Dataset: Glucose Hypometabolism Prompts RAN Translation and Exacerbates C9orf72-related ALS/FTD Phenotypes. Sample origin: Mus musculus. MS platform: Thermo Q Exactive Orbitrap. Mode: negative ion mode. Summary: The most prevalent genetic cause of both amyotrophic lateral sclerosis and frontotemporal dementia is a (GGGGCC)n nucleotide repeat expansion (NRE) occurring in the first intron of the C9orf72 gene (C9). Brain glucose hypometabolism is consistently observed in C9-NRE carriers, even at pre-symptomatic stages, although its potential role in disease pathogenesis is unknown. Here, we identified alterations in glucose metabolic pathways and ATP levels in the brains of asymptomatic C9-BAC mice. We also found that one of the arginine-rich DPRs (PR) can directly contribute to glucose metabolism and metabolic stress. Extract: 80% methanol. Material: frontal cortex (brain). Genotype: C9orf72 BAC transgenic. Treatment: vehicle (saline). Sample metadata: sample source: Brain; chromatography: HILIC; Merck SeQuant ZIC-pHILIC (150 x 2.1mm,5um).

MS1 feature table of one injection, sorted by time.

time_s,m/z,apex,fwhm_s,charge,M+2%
198,122.022,5.7e4,20,-,-
198,285.032,3.8e4,9,-,-
198,234.981,2.5e4,10,-,-
198,196.968,2.4e4,9,-,-
200,182.046,1.2e5,20,-,-
200,152.978,7.1e4,13,-,-
200,172.991,6.9e4,13,-,-
200,197.963,5.6e4,11,-,-
200,165.055,4.4e4,28,-,-
200,80.012,2.8e4,10,-,-
200,264.934,1.4e4,10,-,-
201,170.944,3.2e4,10,-,-
201,101.002,2.9e4,14,-,-
201,139.040,2.4e4,6,-,-
202,112.992,2.0e5,16,-,-
202,112.973,1.5e5,5,-,-
202,201.918,3.6e4,15,-,-
202,258.921,3.3e4,89,-,-
203,112.821,9.6e4,14,-,-
203,113.151,7.6e4,14,-,-
205,112.971,5.0e4,11,-,-
205,100.040,2.9e4,52,-,-
205,113.055,2.9e4,8,-,-
205,113.006,2.5e4,9,-,-
206,136.892,2.9e4,32,-,-
207,121.041,2.0e5,13,-,-
207,193.050,1.8e4,42,-,-
207,157.014,1.7e4,9,-,-
207,210.962,1.5e4,18,-,-
208,340.924,5.4e4,98,1,-
208,181.062,4.8e4,23,-,-
208,125.900,4.2e4,18,-,-
208,222.897,3.4e4,14,-,-
208,102.028,2.8e4,19,-,-
208,123.045,2.2e4,9,-,-
208,176.035,1.8e4,105,-,-
208,187.064,1.4e4,44,-,-
208,92.025,1.3e4,54,-,-
210,114.936,8.5e4,24,-,-
210,127.004,5.6e4,106,-,-
210,287.002,3.6e4,23,-,-
210,119.038,3.1e4,45,-,-
210,118.030,1.5e4,108,-,-
210,391.021,1.4e4,15,-,-
211,162.894,1.5e5,13,-,-
211,160.897,1.3e5,14,-,-
211,120.901,9.9e4,14,-,-
211,164.891,4.6e4,13,-,-
211,354.105,3.0e4,23,-,-
211,362.960,1.5e4,94,-,-
212,301.104,6.3e4,22,-,-
212,271.057,1.5e4,27,-,-
213,224.894,3.7e4,14,-,-
213,128.040,2.4e4,6,-,-
213,133.066,2.0e4,94,-,-
213,163.051,1.8e4,101,-,-
213,304.078,1.3e4,17,-,-
215,276.931,3.1e4,93,-,-
215,277.059,2.0e4,18,-,-
215,153.067,1.7e4,204,-,-
216,241.083,7.2e4,21,-,-
216,199.007,2.9e4,16,-,-
216,207.012,1.4e4,16,-,-
217,127.997,1.5e4,12,-,-
217,173.831,1.4e4,94,-,-
217,177.030,1.3e4,99,-,-
219,116.928,1.4e5,45,-,-
219,185.155,1.7e4,98,-,-
219,123.028,1.4e4,205,-,-
221,125.900,3.5e4,13,-,-
221,186.113,1.9e4,36,-,-
221,165.041,1.3e4,54,-,-
223,128.040,2.4e4,47,-,-
224,119.030,2.3e4,11,-,-
224,128.030,2.0e4,9,-,-
225,180.034,2.0e4,16,-,-
228,211.072,1.5e4,32,-,-
228,244.985,1.3e4,110,-,-
229,152.046,1.6e4,98,-,-
229,127.997,1.5e4,19,-,-
229,128.010,1.4e4,94,-,-
231,205.035,3.8e4,20,-,-
231,119.030,2.9e4,29,-,-
231,128.030,2.3e4,41,-,-
231,141.011,1.8e4,50,-,-
232,196.983,1.4e4,93,-,-
232,204.913,1.4e4,87,-,-
234,171.012,1.8e4,15,-,-
234,197.097,1.4e4,91,-,-
234,188.939,1.3e4,91,-,-
238,129.030,4.5e4,22,-,-
238,101.036,1.5e4,92,-,-
238,211.097,1.4e4,111,-,-
239,188.986,1.1e5,12,-,-
239,114.936,1.1e5,29,-,-
239,308.100,2.2e4,19,-,-
240,173.118,1.7e4,90,-,-
240,248.079,1.5e4,32,-,-
242,205.109,1.5e4,89,-,-
243,119.947,1.5e4,89,-,-
244,144.975,1.7e4,77,-,-
244,236.092,1.4e4,37,-,-
246,202.108,1.9e4,33,-,-
247,119.030,2.4e4,16,-,-
248,87.020,4.5e4,22,-,-
248,119.070,1.7e4,9,-,-
250,157.006,1.3e4,90,-,-
251,206.082,1.7e4,37,-,-
251,128.031,1.6e4,12,-,-
252,219.175,9.5e4,7,-,-
252,192.103,1.7e4,229,-,-
255,114.936,1.3e5,20,-,-
255,192.030,1.3e4,51,-,-
257,339.927,1.5e4,91,-,-
261,122.072,3.4e4,122,-,-
261,311.169,1.4e4,109,-,-
261,119.070,1.3e4,7,-,-
262,168.999,1.9e4,15,-,-
262,270.942,1.8e4,95,-,-
265,103.957,1.3e4,77,-,-
266,147.946,5.6e4,94,-,-
266,125.900,5.1e4,53,-,-
266,172.098,2.7e4,37,-,-
266,222.026,2.2e4,20,-,-
267,261.134,1.6e4,18,-,-
269,148.033,1.5e4,98,-,-
270,166.051,9.2e4,18,1,-
270,227.067,7.7e4,18,1,-
270,149.945,2.7e4,84,-,-
270,290.063,1.5e4,16,-,-
271,263.044,2.3e4,16,-,-
274,287.088,5.8e4,15,-,-
277,119.038,5.6e4,12,-,-
277,128.038,4.6e4,5,-,-
277,183.066,1.7e4,28,-,-
277,128.042,1.6e4,19,-,-
278,111.016,1.4e4,7,-,-
281,193.023,3.1e4,14,-,-
281,133.992,2.8e4,14,-,-
281,151.012,2.0e4,14,-,-
281,112.017,2.0e4,16,-,-
282,195.855,2.7e4,87,-,-
282,101.981,1.4e4,50,-,-
284,119.030,2.9e4,50,-,-
284,128.030,2.4e4,32,-,-
284,141.011,2.0e4,43,-,-
284,111.016,1.8e4,9,-,-
285,134.865,1.3e4,61,-,-
286,192.067,4.8e4,24,-,-
286,295.068,3.5e4,18,-,-
286,205.072,2.9e4,20,-,-
286,203.092,2.2e4,16,-,-
288,172.958,2.0e5,5,-,-
288,146.966,8.4e4,5,-,-
288,143.991,3.8e4,162,-,-
288,147.066,2.6e4,15,-,-
288,112.990,1.7e4,18,-,-
288,315.106,1.6e4,11,-,-
293,159.102,3.3e4,22,-,-
293,220.065,1.3e4,15,-,-
298,119.001,1.8e4,19,-,-
301,530.043,1.7e4,9,-,-
301,172.025,1.4e4,31,-,-
302,142.957,2.8e4,12,-,-
302,141.011,2.6e4,24,-,-
302,185.045,2.3e4,208,-,-
302,466.051,2.2e4,11,-,-
302,137.967,1.7e4,138,-,-
302,201.124,1.7e4,10,-,-
302,175.061,1.4e4,32,-,-
304,125.900,5.7e4,30,-,-
304,226.108,1.6e4,45,-,-
304,160.040,1.6e4,265,-,-
305,118.969,3.2e4,203,-,-
305,126.056,3.2e4,27,-,-
305,205.035,2.4e4,11,-,-
305,283.029,2.1e4,22,-,-
305,240.080,1.6e4,16,-,-
305,434.108,1.4e4,20,-,-
306,238.108,3.1e4,13,-,-
306,127.897,2.7e4,144,-,-
306,466.102,1.5e4,15,-,-
306,246.057,1.3e4,27,-,-
307,188.093,4.2e4,11,-,-
307,395.132,2.4e4,17,-,-
307,138.031,2.2e4,124,-,-
307,237.091,2.0e4,13,-,-
307,452.078,1.8e4,17,-,-
307,325.185,1.8e4,19,-,-
307,227.092,1.7e4,14,-,-
308,349.096,4.9e4,18,-,-
308,325.949,4.3e4,11,-,-
308,364.107,3.0e4,17,-,-
308,148.044,2.8e4,12,-,-
308,141.011,2.8e4,21,-,-
308,142.014,2.1e4,223,-,-
308,215.092,1.7e4,10,-,-
310,326.094,1.5e5,15,-,-
310,81.530,9.4e4,8,-,-
310,116.972,8.3e4,210,-,-
310,370.074,5.5e4,17,-,-
310,288.072,4.7e4,17,-,-
310,271.105,4.0e4,43,-,-
310,350.071,3.6e4,13,-,-
310,238.994,3.4e4,29,-,-
310,326.073,2.6e4,6,-,-
310,302.084,2.3e4,13,-,-
310,380.082,2.0e4,12,-,-
310,213.186,1.8e4,203,-,-
310,199.061,1.7e4,105,-,-
310,141.061,1.7e4,56,-,-
311,312.095,1.6e5,15,1,-
311,83.025,6.0e4,129,-,-
311,128.933,5.9e4,10,-,-
311,441.119,4.4e4,11,-,-
311,239.140,4.4e4,46,-,-
311,364.066,4.0e4,18,-,-
311,807.272,3.6e4,12,-,-
311,119.030,3.4e4,42,-,-
311,555.168,2.7e4,7,-,-
311,197.057,2.1e4,15,-,-
311,232.046,1.8e4,10,-,-
311,231.135,1.7e4,13,-,-
312,135.044,1.8e5,21,-,-
312,808.269,1.6e5,13,1,-
312,430.095,1.3e5,22,1,-
312,267.086,8.8e4,13,-,-
312,124.004,8.6e4,300,-,-
312,126.936,8.6e4,11,-,-
312,636.163,6.6e4,16,-,-
312,173.045,4.7e4,22,-,-
312,424.089,4.6e4,13,-,-
312,107.036,4.3e4,18,-,-
312,719.163,4.0e4,18,-,-
312,122.033,3.7e4,38,-,-
312,559.182,3.6e4,15,-,-
312,184.061,3.6e4,52,-,-
312,816.256,3.2e4,13,-,-
312,504.221,2.7e4,16,-,-
312,309.096,2.5e4,15,-,-
312,128.030,2.4e4,52,-,-
312,103.004,2.2e4,10,-,-
312,615.189,2.2e4,12,-,-
312,272.057,2.1e4,10,-,-
312,328.063,2.1e4,10,-,-
312,201.077,2.0e4,10,-,-
312,152.986,2.0e4,7,-,-
312,512.098,1.6e4,15,-,-
312,149.036,1.5e4,107,-,-
313,237.124,8.1e4,49,1,-
313,178.051,8.0e4,13,-,-
313,191.020,6.5e4,23,-,-
313,490.117,6.4e4,21,-,-
313,231.044,4.8e4,11,-,-
313,366.015,3.9e4,17,-,-
313,436.195,3.8e4,15,-,-
313,139.007,3.4e4,23,-,-
313,356.121,2.0e4,15,-,-
313,233.012,1.6e4,9,-,-
314,246.981,6.8e4,150,-,-
314,352.105,6.2e4,25,-,-
314,263.012,5.2e4,35,-,-
314,448.040,4.1e4,31,-,-
314,185.057,3.9e4,27,-,-
314,134.005,3.2e4,12,-,-
314,141.022,2.9e4,53,-,-
314,163.015,2.5e4,157,-,-
314,85.004,1.9e4,43,-,-
314,313.090,1.9e4,5,-,-
314,262.093,1.6e4,21,-,-
314,311.169,1.5e4,14,-,-
314,718.165,1.5e4,6,-,-
316,170.997,8.4e4,25,-,-
316,391.142,3.7e4,9,-,-
316,134.007,3.4e4,16,-,-
316,408.100,3.1e4,21,-,-
316,324.048,2.1e4,18,-,-
316,544.179,2.0e4,13,-,-
317,392.138,1.5e5,10,1,-
317,299.006,1.3e5,31,-,-
317,134.042,6.7e4,13,-,-
317,134.053,5.4e4,12,-,-
317,126.905,2.1e4,17,-,-
317,623.175,1.9e4,15,-,-
317,294.993,1.9e4,21,-,-
317,236.060,1.8e4,9,-,-
317,162.031,1.8e4,37,-,-
317,183.077,1.5e4,103,-,-
317,140.973,1.5e4,29,-,-
317,145.062,1.4e4,108,-,-
318,446.069,2.8e4,15,-,-
318,506.090,2.0e4,10,-,-
318,401.144,1.9e4,10,-,-
318,173.118,1.8e4,52,-,-
318,187.072,1.8e4,5,-,-
318,491.121,1.5e4,17,-,-
318,320.997,1.5e4,16,-,-
318,136.048,1.4e4,12,-,-
318,91.029,1.3e4,19,-,-
318,360.989,1.3e4,11,-,-
318,175.061,1.3e4,35,-,-
319,305.023,7.4e4,27,-,-
319,127.004,5.6e4,163,-,-
319,133.052,2.5e4,90,-,-
319,387.026,2.4e4,29,-,-
319,530.043,2.3e4,12,-,-
319,232.028,2.0e4,8,-,-
319,154.026,1.7e4,35,-,-
319,269.249,1.7e4,29,-,-
319,144.045,1.5e4,66,-,-
321,170.024,6.2e4,11,-,-
321,392.088,3.3e4,8,-,-
321,381.009,3.3e4,44,-,-
321,328.984,2.7e4,37,-,-
321,158.989,2.6e4,126,-,-
321,172.021,2.1e4,8,-,-
321,388.073,2.1e4,13,-,-
321,157.994,1.6e4,66,-,-
321,130.042,1.6e4,218,-,-
321,134.089,1.5e4,10,-,-
322,124.991,1.6e5,10,-,-
322,345.015,2.8e4,28,-,-
322,111.056,2.3e4,15,-,-
323,197.043,8.5e4,13,-,-
323,188.035,1.4e4,18,-,-
324,141.011,2.6e4,48,-,-
324,262.955,2.5e4,33,-,-
324,410.987,1.3e4,27,-,-
326,119.031,3.0e4,30,-,-
326,119.070,1.6e4,19,-,-
328,125.900,5.4e4,24,-,-
328,286.974,2.0e4,39,-,-
328,365.031,1.6e4,23,-,-
328,338.998,1.4e4,34,-,-
330,175.097,1.6e4,17,-,-
331,146.966,1.7e4,28,-,-
332,422.927,1.7e4,25,-,-
332,186.113,1.7e4,15,-,-
332,463.012,1.6e4,33,-,-
332,372.098,1.5e4,13,-,-
334,114.936,9.8e4,107,-,-
336,125.900,5.1e4,21,-,-
336,113.049,2.6e4,16,-,-
338,146.028,4.0e4,12,-,-
338,256.996,2.2e4,30,-,-
339,174.023,4.7e4,12,-,-
339,340.924,3.5e4,25,-,-
339,280.957,1.7e4,32,-,-
339,128.074,1.4e4,63,-,-
342,176.038,6.9e4,12,-,-
342,264.145,2.1e4,19,-,-
342,130.059,1.4e4,56,-,-
344,105.019,9.8e4,153,-,-
344,119.030,3.1e4,32,-,-
346,119.069,2.1e4,59,-,-
346,251.078,1.4e4,8,-,-
347,127.040,7.9e4,29,-,-
347,253.093,1.3e4,28,-,-
348,187.109,2.7e4,19,-,-
350,118.918,1.4e5,15,-,-
351,429.050,3.8e4,20,-,-
351,528.998,1.4e4,13,-,-
352,116.928,6.0e4,21,-,-
352,243.072,3.9e4,12,-,-
352,454.150,2.9e4,12,-,-
352,242.966,2.6e4,189,-,-
352,301.021,2.3e4,13,-,-
352,243.162,2.2e4,13,-,-
352,423.044,2.2e4,15,-,-
352,243.079,2.1e4,9,-,-
352,408.071,2.0e4,15,-,-
352,362.987,1.8e4,8,-,-
352,360.998,1.7e4,11,-,-
352,103.957,1.4e4,45,-,-
352,445.024,1.3e4,12,-,-
353,509.113,4.4e4,12,-,-
353,494.121,4.1e4,11,-,-
353,385.086,3.1e4,13,-,-
353,176.826,2.0e4,17,-,-
353,199.134,1.5e4,213,-,-
353,129.032,1.3e4,94,-,-
355,487.131,1.5e5,11,1,-
355,495.117,1.4e5,11,1,-
355,200.056,6.3e4,13,-,-
355,174.829,5.9e4,15,-,-
355,347.047,5.7e4,15,-,-
355,147.066,5.3e4,15,-,-
355,125.900,4.5e4,15,-,-
355,401.051,2.7e4,12,-,-
355,425.013,2.3e4,15,-,-
355,195.855,2.1e4,19,-,-
355,531.096,1.9e4,5,-,-
355,365.046,1.6e4,12,-,-
355,363.021,1.4e4,16,-,-
355,185.155,1.4e4,109,-,-
355,195.906,1.3e4,23,-,-
356,168.836,1.8e5,15,-,-
356,407.068,1.3e5,16,-,-
356,591.118,3.5e4,11,-,-
356,197.852,2.5e4,17,-,-
